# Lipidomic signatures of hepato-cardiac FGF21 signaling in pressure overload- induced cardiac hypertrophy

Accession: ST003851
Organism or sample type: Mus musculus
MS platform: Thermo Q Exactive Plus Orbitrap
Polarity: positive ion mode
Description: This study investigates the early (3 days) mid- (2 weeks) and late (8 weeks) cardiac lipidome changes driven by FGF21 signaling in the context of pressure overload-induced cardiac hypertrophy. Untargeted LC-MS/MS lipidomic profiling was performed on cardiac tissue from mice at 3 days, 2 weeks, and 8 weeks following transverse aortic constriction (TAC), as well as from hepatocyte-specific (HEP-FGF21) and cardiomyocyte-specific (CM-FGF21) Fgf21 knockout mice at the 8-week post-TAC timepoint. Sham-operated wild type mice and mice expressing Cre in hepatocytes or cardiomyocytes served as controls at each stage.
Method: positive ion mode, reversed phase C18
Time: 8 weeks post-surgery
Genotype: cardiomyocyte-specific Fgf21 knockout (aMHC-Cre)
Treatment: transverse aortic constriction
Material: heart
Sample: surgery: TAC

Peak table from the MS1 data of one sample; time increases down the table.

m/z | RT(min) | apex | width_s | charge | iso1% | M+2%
214.1633 | 0.16 | 3.2e5 | 17 | - | - | -
193.0975 | 0.19 | 3.5e5 | 10 | - | - | -
186.1684 | 0.19 | 3.2e5 | 21 | - | - | -
304.2021 | 0.26 | 3.8e5 | 15 | - | - | -
263.1948 | 0.26 | 3.2e5 | 15 | - | - | -
242.1501 | 0.29 | 3.0e5 | 17 | - | - | -
181.1531 | 0.32 | 3.2e5 | 19 | - | - | -
231.1606 | 0.32 | 3.1e5 | 11 | - | - | -
177.1237 | 0.38 | 1.3e6 | 8 | - | - | -
272.1969 | 0.41 | 2.8e5 | 9 | - | - | -
193.1612 | 0.44 | 3.5e5 | 15 | - | - | -
214.1915 | 0.44 | 2.9e5 | 15 | - | - | -
816.7203 | 0.58 | 4.4e5 | 19 | - | - | -
267.2292 | 0.63 | 4.0e5 | 17 | - | - | -
233.1287 | 0.63 | 3.3e5 | 19 | - | - | -
184.0823 | 0.66 | 1.2e6 | 12 | - | - | -
170.0665 | 0.66 | 9.2e5 | 8 | - | - | -
299.1817 | 0.66 | 5.8e5 | 12 | - | - | -
180.1579 | 0.66 | 3.5e5 | 12 | - | - | -
307.2016 | 0.66 | 3.4e5 | 38 | - | - | -
152.0709 | 0.70 | 3.7e5 | 112 | - | - | -
236.2122 | 0.70 | 3.4e5 | 13 | - | - | -
238.1075 | 0.73 | 4.1e5 | 21 | - | - | -
211.1556 | 0.73 | 3.4e5 | 36 | - | - | -
178.0866 | 0.76 | 4.1e5 | 65 | - | - | -
236.1838 | 0.76 | 4.0e5 | 15 | - | - | -
348.3263 | 0.80 | 9.9e5 | 8 | - | - | -
152.1266 | 0.80 | 3.5e5 | 14 | - | - | -
254.1500 | 0.86 | 4.7e5 | 65 | - | - | -
275.1867 | 0.86 | 3.8e5 | 61 | - | - | -
224.1870 | 0.92 | 3.7e5 | 19 | - | - | -
265.1660 | 0.98 | 3.8e5 | 34 | - | - | -
186.1279 | 0.98 | 3.2e5 | 15 | - | - | -
245.1762 | 0.98 | 3.1e5 | 24 | - | - | -
236.2122 | 1.11 | 3.6e5 | 45 | - | - | -
231.1606 | 1.15 | 3.5e5 | 15 | - | - | -
285.3346 | 1.20 | 4.8e5 | 36 | - | - | -
268.2383 | 1.27 | 3.0e5 | 17 | - | - | -
264.1821 | 1.33 | 3.0e5 | 8 | - | - | -
170.1291 | 1.37 | 3.9e5 | 17 | - | - | -
307.2017 | 1.37 | 3.6e5 | 25 | - | - | -
275.1755 | 1.37 | 3.2e5 | 38 | - | - | -
290.1864 | 1.43 | 4.1e5 | 63 | - | - | -
162.1121 | 1.46 | 5.1e5 | 127 | - | - | -
211.1556 | 1.46 | 4.3e5 | 27 | - | - | -
280.2212 | 1.46 | 3.6e5 | 55 | - | - | -
178.0866 | 1.46 | 3.6e5 | 30 | - | - | -
157.0974 | 1.49 | 3.7e5 | 29 | - | - | -
262.1551 | 1.52 | 4.8e5 | 61 | - | - | -
242.1500 | 1.52 | 3.6e5 | 28 | - | - | -
193.0974 | 1.52 | 3.6e5 | 50 | - | - | -
304.2021 | 1.52 | 3.3e5 | 8 | - | - | -
369.4286 | 1.55 | 3.2e5 | 13 | - | - | -
202.1189 | 1.59 | 4.7e5 | 53 | - | - | -
152.1266 | 1.59 | 3.6e5 | 27 | - | - | -
319.2494 | 1.59 | 3.5e5 | 36 | - | - | -
177.1238 | 1.62 | 1.4e6 | 97 | - | - | -
307.2129 | 1.62 | 4.0e5 | 76 | - | - | -
186.1684 | 1.62 | 3.8e5 | 34 | - | - | -
283.2381 | 1.68 | 3.8e5 | 51 | - | - | -
180.1578 | 1.68 | 3.4e5 | 15 | - | - | -
158.1371 | 1.68 | 3.3e5 | 22 | - | - | -
317.2337 | 1.72 | 4.1e5 | 43 | - | - | -
236.1397 | 1.72 | 3.8e5 | 40 | - | - | -
218.1543 | 1.77 | 4.0e5 | 93 | - | - | -
279.1816 | 1.90 | 4.7e5 | 112 | - | - | -
310.2240 | 1.90 | 4.3e5 | 13 | - | - | -
212.1477 | 1.90 | 3.9e5 | 29 | - | - | -
170.1290 | 1.90 | 3.9e5 | 38 | - | - | -
313.2122 | 1.90 | 3.8e5 | 23 | - | - | -
264.1820 | 1.90 | 3.0e5 | 26 | - | - | -
304.2021 | 1.94 | 3.3e5 | 17 | - | - | -
238.1800 | 1.94 | 3.2e5 | 25 | - | - | -
308.1970 | 1.94 | 3.2e5 | 27 | - | - | -
538.3877 | 2.03 | 1.3e6 | 9 | - | - | -
263.1947 | 2.03 | 3.1e5 | 28 | - | - | -
193.1612 | 2.12 | 3.5e5 | 19 | - | - | -
158.1370 | 2.12 | 3.4e5 | 17 | - | - | -
231.1606 | 2.12 | 3.2e5 | 12 | - | - | -
245.1762 | 2.12 | 3.1e5 | 19 | - | - | -
151.1120 | 2.12 | 3.0e5 | 29 | - | - | -
245.1943 | 2.19 | 4.3e5 | 74 | - | - | -
265.1660 | 2.19 | 4.0e5 | 121 | - | - | -
187.1080 | 2.19 | 3.9e5 | 21 | - | - | -
275.1755 | 2.19 | 3.7e5 | 23 | - | - | -
193.1532 | 2.19 | 3.5e5 | 13 | - | - | -
189.1026 | 2.19 | 3.5e5 | 15 | - | - | -
181.1531 | 2.19 | 2.9e5 | 10 | - | - | -
228.1498 | 2.22 | 3.8e5 | 30 | - | - | -
304.2021 | 2.22 | 3.7e5 | 27 | - | - | -
157.0973 | 2.22 | 3.6e5 | 43 | - | - | -
543.3836 | 2.22 | 3.2e5 | 12 | - | - | -
163.1080 | 2.22 | 2.9e5 | 12 | - | - | -
283.2381 | 2.29 | 3.9e5 | 17 | - | - | -
307.2017 | 2.31 | 3.6e5 | 36 | - | - | -
268.2383 | 2.31 | 3.6e5 | 59 | - | - | -
340.3940 | 2.34 | 3.7e5 | 7 | - | - | -
159.1212 | 2.34 | 3.1e5 | 30 | - | - | -
170.1372 | 2.37 | 3.7e5 | 32 | - | - | -
193.0975 | 2.44 | 3.4e5 | 19 | - | - | -
197.1845 | 2.47 | 4.0e5 | 40 | - | - | -
209.2015 | 2.47 | 3.8e5 | 12 | - | - | -
183.1688 | 2.50 | 3.3e5 | 27 | - | - | -
242.1501 | 2.50 | 3.3e5 | 15 | - | - | -
163.1080 | 2.54 | 3.5e5 | 15 | - | - | -
180.1579 | 2.63 | 3.6e5 | 59 | - | - | -
233.1287 | 2.72 | 3.7e5 | 32 | - | - | -
816.7203 | 2.76 | 9.1e5 | 10 | - | - | -
230.1865 | 2.76 | 7.6e5 | 13 | - | - | -
202.1189 | 2.76 | 7.3e5 | 170 | - | - | -
159.1130 | 2.76 | 7.1e5 | 181 | - | - | -
267.2292 | 2.76 | 6.7e5 | 136 | - | - | -
187.1080 | 2.76 | 6.2e5 | 115 | - | - | -
224.1870 | 2.76 | 5.8e5 | 141 | - | - | -
239.1584 | 2.76 | 5.8e5 | 224 | - | - | -
171.1130 | 2.76 | 5.8e5 | 245 | - | - | -
285.1810 | 2.76 | 5.8e5 | 180 | - | - | -
294.1813 | 2.76 | 5.7e5 | 251 | - | - | -
293.1972 | 2.76 | 5.5e5 | 314 | - | - | -
317.2337 | 2.76 | 5.4e5 | 105 | - | - | -
223.1556 | 2.76 | 5.3e5 | 140 | - | - | -
310.2240 | 2.76 | 5.2e5 | 12 | - | - | -
307.2129 | 2.76 | 5.1e5 | 51 | - | - | -
228.1345 | 2.76 | 5.0e5 | 111 | - | - | -
211.1556 | 2.76 | 4.9e5 | 28 | - | - | -
263.1948 | 2.76 | 4.9e5 | 27 | - | - | -
322.2127 | 2.76 | 4.8e5 | 129 | - | - | -
198.1968 | 2.76 | 4.8e5 | 97 | - | - | -
304.2020 | 2.76 | 4.6e5 | 8 | - | - | -
170.1290 | 2.76 | 4.6e5 | 19 | - | - | -
249.2155 | 2.76 | 4.6e5 | 47 | - | - | -
236.1397 | 2.76 | 4.5e5 | 83 | - | - | -
242.1500 | 2.76 | 4.5e5 | 38 | - | - | -
331.2493 | 2.76 | 4.0e5 | 68 | - | - | -
216.1709 | 2.79 | 7.4e5 | 26 | - | - | -
275.2119 | 2.79 | 6.0e5 | 381 | - | - | -
293.2448 | 2.79 | 5.7e5 | 223 | - | - | -
254.1500 | 2.79 | 5.6e5 | 145 | - | - | -
321.2537 | 2.79 | 5.1e5 | 146 | - | - | -
284.1969 | 2.79 | 4.9e5 | 40 | - | - | -
256.1657 | 2.79 | 4.8e5 | 30 | - | - | -
231.1606 | 2.79 | 4.7e5 | 11 | - | - | -
252.1788 | 2.79 | 4.6e5 | 115 | - | - | -
283.2380 | 2.79 | 4.3e5 | 34 | - | - | -
272.1970 | 2.79 | 4.1e5 | 19 | - | - | -
280.2383 | 2.79 | 4.0e5 | 15 | - | - | -
308.1969 | 2.79 | 3.9e5 | 66 | - | - | -
186.1279 | 2.79 | 3.9e5 | 15 | - | - | -
264.2151 | 2.79 | 3.6e5 | 12 | - | - | -
152.1265 | 2.88 | 3.8e5 | 55 | - | - | -
202.1804 | 3.04 | 4.2e5 | 30 | - | - | -
233.1287 | 3.04 | 3.9e5 | 10 | - | - | -
193.0974 | 3.04 | 3.8e5 | 32 | - | - | -
152.0709 | 3.07 | 4.4e5 | 60 | - | - | -
222.1678 | 3.14 | 8.0e5 | 7 | - | - | -
702.6237 | 3.14 | 6.6e5 | 86 | - | - | -
557.3993 | 3.14 | 5.9e5 | 211 | - | - | -
162.1126 | 3.14 | 5.4e5 | 75 | - | - | -
543.3837 | 3.14 | 5.4e5 | 73 | - | - | -
285.3345 | 3.14 | 5.1e5 | 134 | - | - | -
262.1996 | 3.14 | 4.9e5 | 208 | - | - | -
749.5463 | 3.14 | 4.8e5 | 22 | - | - | -
661.4937 | 3.14 | 4.7e5 | 32 | - | - | -
275.1867 | 3.14 | 4.5e5 | 136 | - | - | -
880.6219 | 3.14 | 4.2e5 | 9 | - | - | -
275.1755 | 3.14 | 4.0e5 | 36 | - | - | -
335.2443 | 3.14 | 3.7e5 | 13 | - | - | -
681.6515 | 3.16 | 1.0e6 | 69 | - | - | -
162.1029 | 3.16 | 4.3e5 | 131 | - | - | -
263.1947 | 3.16 | 3.7e5 | 17 | - | - | -
573.4412 | 3.16 | 3.6e5 | 17 | - | - | -
236.2121 | 3.16 | 3.5e5 | 11 | - | - | -
162.1115 | 3.23 | 5.6e5 | 71 | - | - | -
151.1120 | 3.23 | 3.8e5 | 23 | - | - | -
259.1654 | 3.26 | 4.3e5 | 71 | - | - | -
236.1867 | 3.29 | 7.4e5 | 51 | - | - | -
198.1968 | 3.32 | 3.7e5 | 25 | - | - | -
178.0865 | 3.39 | 5.0e5 | 145 | - | - | -
223.1556 | 3.39 | 4.7e5 | 24 | - | - | -
682.6549 | 3.39 | 4.7e5 | 47 | - | - | -
321.2762 | 3.39 | 4.7e5 | 66 | - | - | -
170.1371 | 3.39 | 4.1e5 | 47 | - | - | -
188.1647 | 3.39 | 3.8e5 | 26 | - | - | -
257.1497 | 3.42 | 3.8e5 | 23 | - | - | -
162.1123 | 3.47 | 6.2e5 | 107 | - | - | -
281.2224 | 3.47 | 4.7e5 | 300 | - | - | -
170.1290 | 3.47 | 4.4e5 | 32 | - | - | -
163.0868 | 3.51 | 4.6e5 | 147 | - | - | -
231.1606 | 3.51 | 3.5e5 | 24 | - | - | -
283.2016 | 3.54 | 5.6e5 | 249 | - | - | -
268.2383 | 3.54 | 4.4e5 | 130 | - | - | -
221.2015 | 3.54 | 3.4e5 | 9 | - | - | -
193.1612 | 3.57 | 4.5e5 | 32 | - | - | -
280.2384 | 3.57 | 4.2e5 | 21 | - | - | -
331.2494 | 3.57 | 3.9e5 | 50 | - | - | -
238.1075 | 3.60 | 4.7e5 | 232 | - | - | -
242.1500 | 3.63 | 4.2e5 | 23 | - | - | -
252.1788 | 3.63 | 4.1e5 | 62 | - | - | -
253.2104 | 3.67 | 4.8e5 | 249 | - | - | -
307.2493 | 3.67 | 4.7e5 | 92 | - | - | -
320.2810 | 3.67 | 4.1e5 | 105 | - | - | -
162.1028 | 3.67 | 3.8e5 | 49 | - | - | -
236.1397 | 3.67 | 3.8e5 | 17 | - | - | -
157.0973 | 3.67 | 3.7e5 | 22 | - | - | -
319.2606 | 3.70 | 5.0e5 | 26 | - | - | -
236.2122 | 3.70 | 4.9e5 | 20 | - | - | -
218.1543 | 3.73 | 5.0e5 | 146 | - | - | -
283.2381 | 3.75 | 4.5e5 | 37 | - | - | -
170.1291 | 3.75 | 4.4e5 | 11 | - | - | -
617.4675 | 3.75 | 4.1e5 | 21 | - | - | -
369.4285 | 3.79 | 7.4e5 | 193 | - | - | -
340.3939 | 3.79 | 5.4e5 | 111 | - | - | -
230.1865 | 3.79 | 4.4e5 | 49 | - | - | -
304.2020 | 3.79 | 4.1e5 | 10 | - | - | -
245.1762 | 3.79 | 3.7e5 | 52 | - | - | -
272.1758 | 3.79 | 3.6e5 | 17 | - | - | -
322.2126 | 3.82 | 5.3e5 | 113 | - | - | -
285.2366 | 3.88 | 5.5e5 | 281 | - | - | -
267.2293 | 3.88 | 4.1e5 | 15 | - | - | -
212.1476 | 3.91 | 5.0e5 | 141 | - | - | -
257.1497 | 3.91 | 4.4e5 | 25 | - | - | -
270.1815 | 3.91 | 3.8e5 | 17 | - | - | -
282.2177 | 3.95 | 5.1e5 | 255 | - | - | -
304.2384 | 3.95 | 4.9e5 | 249 | - | - | -
183.1574 | 3.95 | 4.7e5 | 96 | - | - | -
661.4940 | 3.95 | 3.8e5 | 34 | - | - | -
238.2026 | 4.01 | 9.2e5 | 143 | - | - | -
241.1660 | 4.01 | 4.0e5 | 41 | - | - | -
272.2122 | 4.01 | 3.5e5 | 11 | - | - | -
275.1755 | 4.03 | 4.4e5 | 62 | - | - | -
223.1555 | 4.10 | 5.1e5 | 75 | - | - | -
319.2494 | 4.10 | 5.0e5 | 165 | - | - | -
178.1077 | 4.10 | 4.7e5 | 198 | - | - | -
280.2383 | 4.10 | 4.3e5 | 30 | - | - | -
304.2020 | 4.13 | 4.6e5 | 25 | - | - | -
157.0973 | 4.13 | 4.2e5 | 28 | - | - | -
279.1816 | 4.16 | 4.6e5 | 90 | - | - | -
193.0974 | 4.16 | 4.3e5 | 32 | - | - | -
189.1026 | 4.16 | 3.6e5 | 21 | - | - | -
186.1280 | 4.20 | 4.4e5 | 82 | - | - | -
307.2129 | 4.20 | 4.4e5 | 51 | - | - | -
236.1950 | 4.20 | 3.7e5 | 22 | - | - | -
236.1867 | 4.29 | 7.7e5 | 66 | - | - | -
253.2387 | 4.29 | 5.6e5 | 306 | - | - | -
321.2762 | 4.29 | 4.9e5 | 87 | - | - | -
307.2016 | 4.35 | 4.7e5 | 112 | - | - | -
228.1498 | 4.38 | 4.5e5 | 118 | - | - | -
275.1867 | 4.38 | 4.5e5 | 36 | - | - | -
163.0868 | 4.38 | 4.3e5 | 32 | - | - | -
170.1290 | 4.38 | 3.8e5 | 15 | - | - | -
230.1864 | 4.41 | 4.6e5 | 39 | - | - | -
284.1969 | 4.41 | 3.9e5 | 45 | - | - | -
197.1844 | 4.41 | 3.8e5 | 26 | - | - | -
321.2537 | 4.48 | 4.9e5 | 91 | - | - | -
265.2101 | 4.48 | 4.6e5 | 68 | - | - | -
265.1659 | 4.48 | 4.4e5 | 51 | - | - | -
211.1556 | 4.48 | 4.2e5 | 13 | - | - | -
296.2445 | 4.48 | 3.9e5 | 21 | - | - | -
158.1370 | 4.48 | 3.6e5 | 22 | - | - | -
256.1656 | 4.57 | 4.4e5 | 21 | - | - | -
254.1499 | 4.57 | 4.0e5 | 28 | - | - | -
178.1076 | 4.63 | 5.0e5 | 36 | - | - | -
331.2493 | 4.70 | 4.5e5 | 32 | - | - | -
236.1396 | 4.70 | 4.3e5 | 43 | - | - | -
320.2809 | 4.70 | 4.0e5 | 36 | - | - | -
617.4674 | 4.70 | 4.0e5 | 59 | - | - | -
280.2382 | 4.70 | 3.7e5 | 14 | - | - | -
293.1860 | 4.73 | 5.0e5 | 264 | - | - | -
228.1344 | 4.73 | 3.8e5 | 55 | - | - | -
826.5371 | 4.76 | 8.0e5 | 10 | - | - | -
256.1909 | 4.76 | 5.2e5 | 230 | - | - | -
186.1279 | 4.76 | 4.5e5 | 11 | - | - | -
307.2128 | 4.76 | 4.3e5 | 28 | - | - | -
320.2446 | 4.79 | 5.5e5 | 274 | - | - | -
285.3345 | 4.79 | 5.1e5 | 85 | - | - | -
241.1659 | 4.79 | 4.8e5 | 19 | - | - | -
178.0865 | 4.79 | 4.5e5 | 34 | - | - | -
267.2292 | 4.79 | 4.0e5 | 32 | - | - | -
193.0974 | 4.79 | 3.8e5 | 25 | - | - | -
864.5920 | 4.82 | 7.8e5 | 7 | - | - | -
285.1809 | 4.82 | 4.5e5 | 20 | - | - | -
221.2014 | 4.82 | 3.8e5 | 15 | - | - | -
236.1867 | 4.85 | 7.7e5 | 13 | - | - | -
151.1120 | 4.85 | 3.8e5 | 51 | - | - | -
702.6236 | 5.01 | 4.2e5 | 19 | - | - | -
279.1816 | 5.04 | 4.5e5 | 28 | - | - | -
162.1124 | 5.08 | 5.5e5 | 70 | - | - | -
290.1864 | 5.08 | 5.1e5 | 215 | - | - | -
340.3939 | 5.11 | 4.8e5 | 9 | - | - | -
245.1942 | 5.11 | 4.7e5 | 166 | - | - | -
880.6213 | 5.11 | 4.1e5 | 17 | - | - | -
834.6020 | 5.16 | 6.5e5 | 7 | - | - | -
271.1653 | 5.16 | 5.9e5 | 70 | - | - | -
317.2337 | 5.20 | 4.7e5 | 36 | - | - | -
202.1804 | 5.20 | 4.2e5 | 30 | - | - | -
800.7257 | 5.23 | 8.9e5 | 40 | - | - | -
239.1584 | 5.23 | 4.8e5 | 15 | - | - | -
152.1265 | 5.26 | 4.5e5 | 17 | - | - | -
790.5759 | 5.29 | 1.2e6 | 13 | 1 | 72 | -
262.1996 | 5.29 | 4.4e5 | 15 | - | - | -
828.5532 | 5.33 | 9.5e5 | 10 | - | - | -
170.1372 | 5.33 | 4.3e5 | 21 | - | - | -
963.6455 | 5.36 | 7.9e5 | 7 | - | - | -
291.2068 | 5.36 | 5.1e5 | 287 | - | - | -
275.1867 | 5.39 | 4.7e5 | 47 | - | - | -
253.2104 | 5.39 | 4.0e5 | 29 | - | - | -
159.1130 | 5.42 | 4.2e5 | 15 | - | - | -
747.5179 | 5.45 | 9.8e5 | 13 | - | - | -
185.2014 | 5.45 | 5.5e5 | 158 | - | - | -
294.1812 | 5.45 | 5.1e5 | 51 | - | - | -
282.2177 | 5.45 | 4.3e5 | 21 | - | - | -
224.1870 | 5.45 | 4.1e5 | 13 | - | - | -
262.1551 | 5.48 | 4.9e5 | 22 | - | - | -
243.1857 | 5.48 | 4.6e5 | 71 | - | - | -
319.2494 | 5.48 | 4.4e5 | 43 | - | - | -
213.1236 | 5.54 | 4.7e5 | 44 | - | - | -
322.2126 | 5.54 | 4.6e5 | 70 | - | - | -
293.2448 | 5.58 | 4.6e5 | 36 | - | - | -
241.1660 | 5.58 | 4.3e5 | 30 | - | - | -
245.1942 | 5.61 | 4.3e5 | 44 | - | - | -
275.1755 | 5.61 | 4.2e5 | 36 | - | - | -
256.1909 | 5.61 | 4.1e5 | 35 | - | - | -
238.1075 | 5.61 | 4.1e5 | 52 | - | - | -
262.1996 | 5.61 | 3.9e5 | 13 | - | - | -
303.2544 | 5.64 | 5.5e5 | 30 | - | - | -
255.1816 | 5.64 | 5.4e5 | 43 | - | - | -
244.2020 | 5.64 | 5.4e5 | 43 | - | - | -
269.1762 | 5.64 | 5.0e5 | 294 | - | - | -
290.1864 | 5.64 | 4.6e5 | 15 | - | - | -
252.1820 | 5.64 | 4.5e5 | 43 | - | - | -
304.2384 | 5.64 | 4.4e5 | 27 | - | - | -
198.1967 | 5.64 | 3.7e5 | 15 | - | - | -
186.1239 | 5.67 | 1.4e6 | 49 | - | - | -
208.1335 | 5.67 | 1.3e6 | 47 | - | - | -
177.1238 | 5.67 | 1.3e6 | 34 | - | - | -
882.6025 | 5.67 | 1.1e6 | 9 | - | - | -
279.2373 | 5.67 | 5.5e5 | 308 | - | - | -
792.5702 | 5.67 | 5.1e5 | 35 | - | - | -
321.2762 | 5.67 | 4.6e5 | 23 | - | - | -
320.2810 | 5.67 | 4.4e5 | 51 | - | - | -
212.1476 | 5.67 | 4.3e5 | 17 | - | - | -
294.2652 | 5.70 | 5.2e5 | 285 | - | - | -
171.1130 | 5.70 | 4.3e5 | 26 | - | - | -
178.0865 | 5.70 | 4.2e5 | 28 | - | - | -
340.3938 | 5.70 | 4.0e5 | 64 | - | - | -
226.1203 | 5.83 | 7.6e5 | 8 | - | - | -
201.7638 | 5.83 | 6.7e5 | 8 | - | - | -
764.5585 | 5.90 | 9.3e5 | 12 | - | - | -
864.6238 | 5.90 | 7.9e5 | 14 | - | - | -
1058.7293 | 5.90 | 6.5e5 | 12 | - | - | -
686.6288 | 5.90 | 4.4e5 | 16 | - | - | -
385.2738 | 5.93 | 1.3e6 | 11 | - | - | -
1033.7344 | 5.93 | 8.0e5 | 15 | - | - | -
1027.7239 | 5.93 | 6.2e5 | 17 | - | - | -
778.5767 | 5.96 | 1.4e6 | 11 | 1 | 51 | -
169.1418 | 6.02 | 1.1e6 | 27 | - | - | -
854.5672 | 6.05 | 1.2e6 | 8 | - | - | -
235.1555 | 6.05 | 4.8e5 | 19 | - | - | -
162.1124 | 6.05 | 4.8e5 | 15 | - | - | -
183.1211 | 6.05 | 4.1e5 | 17 | - | - | -
187.1232 | 6.09 | 4.8e5 | 81 | - | - | -
294.2651 | 6.09 | 4.7e5 | 17 | - | - | -
213.1680 | 6.09 | 4.5e5 | 27 | - | - | -
200.1839 | 6.09 | 4.3e5 | 13 | - | - | -
218.1542 | 6.12 | 4.9e5 | 27 | - | - | -
173.1286 | 6.12 | 4.9e5 | 17 | - | - | -
304.2998 | 6.12 | 4.9e5 | 33 | - | - | -
224.1839 | 6.12 | 4.7e5 | 29 | - | - | -
280.1655 | 6.12 | 4.3e5 | 43 | - | - | -
294.1811 | 6.12 | 4.3e5 | 16 | - | - | -
321.2536 | 6.12 | 4.0e5 | 14 | - | - | -
262.2001 | 6.12 | 3.9e5 | 27 | - | - | -
275.1866 | 6.12 | 3.8e5 | 14 | - | - | -
262.1550 | 6.12 | 3.5e5 | 23 | - | - | -
177.1236 | 6.15 | 9.2e5 | 23 | - | - | -
895.6187 | 6.15 | 9.1e5 | 10 | - | - | -
793.5571 | 6.15 | 8.7e5 | 8 | - | - | -
800.7264 | 6.15 | 8.5e5 | 19 | 1 | 47 | -
244.1657 | 6.15 | 7.6e5 | 25 | - | - | -
792.5902 | 6.15 | 6.1e5 | 14 | - | - | -
162.1124 | 6.15 | 5.3e5 | 26 | - | - | -
291.2067 | 6.15 | 4.9e5 | 17 | - | - | -
253.2104 | 6.15 | 4.4e5 | 17 | - | - | -
290.1863 | 6.15 | 4.3e5 | 15 | - | - | -
267.2291 | 6.15 | 4.1e5 | 19 | - | - | -
152.1265 | 6.15 | 3.9e5 | 19 | - | - | -
320.2445 | 6.15 | 3.7e5 | 8 | - | - | -
162.1027 | 6.15 | 3.7e5 | 12 | - | - | -
264.2262 | 6.19 | 7.5e5 | 104 | - | - | -
792.7161 | 6.19 | 5.8e5 | 10 | - | - | -
296.2332 | 6.19 | 5.2e5 | 17 | - | - | -
173.1076 | 6.19 | 4.8e5 | 79 | - | - | -
293.2447 | 6.19 | 4.4e5 | 14 | - | - | -
193.0973 | 6.19 | 4.1e5 | 24 | - | - | -
911.5768 | 6.22 | 8.8e5 | 16 | - | - | -
879.6025 | 6.25 | 8.3e5 | 8 | - | - | -
840.6232 | 6.28 | 4.1e5 | 8 | - | - | -
1034.7280 | 6.31 | 3.8e5 | 12 | - | - | -
760.5300 | 6.38 | 1.2e6 | 10 | - | - | -
768.5935 | 6.38 | 1.1e6 | 8 | 1 | 40 | -
